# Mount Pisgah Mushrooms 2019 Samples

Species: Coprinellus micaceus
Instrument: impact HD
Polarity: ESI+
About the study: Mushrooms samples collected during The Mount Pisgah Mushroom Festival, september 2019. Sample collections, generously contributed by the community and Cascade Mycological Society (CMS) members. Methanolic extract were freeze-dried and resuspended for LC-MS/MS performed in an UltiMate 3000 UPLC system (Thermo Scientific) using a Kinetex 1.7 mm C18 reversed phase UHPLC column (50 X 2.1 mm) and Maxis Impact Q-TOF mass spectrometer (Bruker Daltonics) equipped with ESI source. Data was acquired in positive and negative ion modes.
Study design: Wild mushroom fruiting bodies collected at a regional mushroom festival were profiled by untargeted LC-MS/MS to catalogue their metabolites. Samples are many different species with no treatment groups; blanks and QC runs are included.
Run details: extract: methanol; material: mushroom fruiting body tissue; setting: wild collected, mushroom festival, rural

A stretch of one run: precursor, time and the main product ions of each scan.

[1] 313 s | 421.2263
Big peaks (> 50 %): 421.2258; 321.1326; 146.9585
Mid-size peaks (15–50 %): 221.0372
Small peaks (≤ 15 %): 203.0256; 322.1368; 141.0645; 351.1748; 369.1851

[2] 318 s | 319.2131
Big peaks (> 50 %): 319.2128
Mid-size peaks (15–50 %): 317.1986
Small peaks (≤ 15 %): 179.1234; 135.0553; 109.0378; 265.1640; 123.0533; 119.0594; 95.0561; 107.0592

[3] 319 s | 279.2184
Big peaks (> 50 %): 149.0002
Mid-size peaks (15–50 %): 147.0929; 93.0406; 105.0417
Small peaks (≤ 15 %): 91.0247; 119.0588; 81.0388; 95.0560; 107.0584; 79.0237

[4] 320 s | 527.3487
Big peaks (> 50 %): 166.0316
Small peaks (≤ 15 %): 149.0036; 72.0489; 73.9919; 167.0350; 201.1049; 334.3016; 168.0289

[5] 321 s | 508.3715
Big peaks (> 50 %): 505.3008
Mid-size peaks (15–50 %): 506.3030
Small peaks (≤ 15 %): 130.0252; 147.0529; 136.0513; 165.0328

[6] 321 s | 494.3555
Big peaks (> 50 %): 339.2795; 154.9877
Mid-size peaks (15–50 %): 265.2359; 98.9554; 133.0362; 72.0490; 340.2815
Small peaks (≤ 15 %): 397.3038; 172.9988; 135.0941

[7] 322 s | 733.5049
Big peaks (> 50 %): 339.2798; 154.9880
Mid-size peaks (15–50 %): 265.2384; 340.2828; 419.2498; 437.2930
Small peaks (≤ 15 %): 279.2191; 337.2639; 247.2263; 172.9998

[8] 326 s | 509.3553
Big peaks (> 50 %): 72.0489; 148.0371; 334.3002
Mid-size peaks (15–50 %): 130.0251; 335.3041; 102.0266; 362.2956
Small peaks (≤ 15 %): 507.3282; 84.0144; 149.0405

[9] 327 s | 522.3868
Big peaks (> 50 %): 130.0248; 147.0531
Mid-size peaks (15–50 %): 86.0665
Small peaks (≤ 15 %): 84.0141; 348.3156; 148.0558; 131.0280; 101.0429

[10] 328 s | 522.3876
Big peaks (> 50 %): 130.0249; 147.0530
Mid-size peaks (15–50 %): 86.0665
Small peaks (≤ 15 %): 84.0140; 348.3164; 131.0286; 148.0560; 184.0532; 121.0387; 101.0428

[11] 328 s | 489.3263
Big peaks (> 50 %): 489.3255
Mid-size peaks (15–50 %): 128.0066; 120.0543
Small peaks (≤ 15 %): 166.0654; 471.3171; 449.2975; 390.2545; 402.2921; 472.3186; 391.2576

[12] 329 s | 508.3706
Big peaks (> 50 %): 86.0666; 133.0357; 506.3521
Mid-size peaks (15–50 %): 348.3169; 467.3084; 169.0365; 132.0767; 189.1041; 87.0250; 461.3321
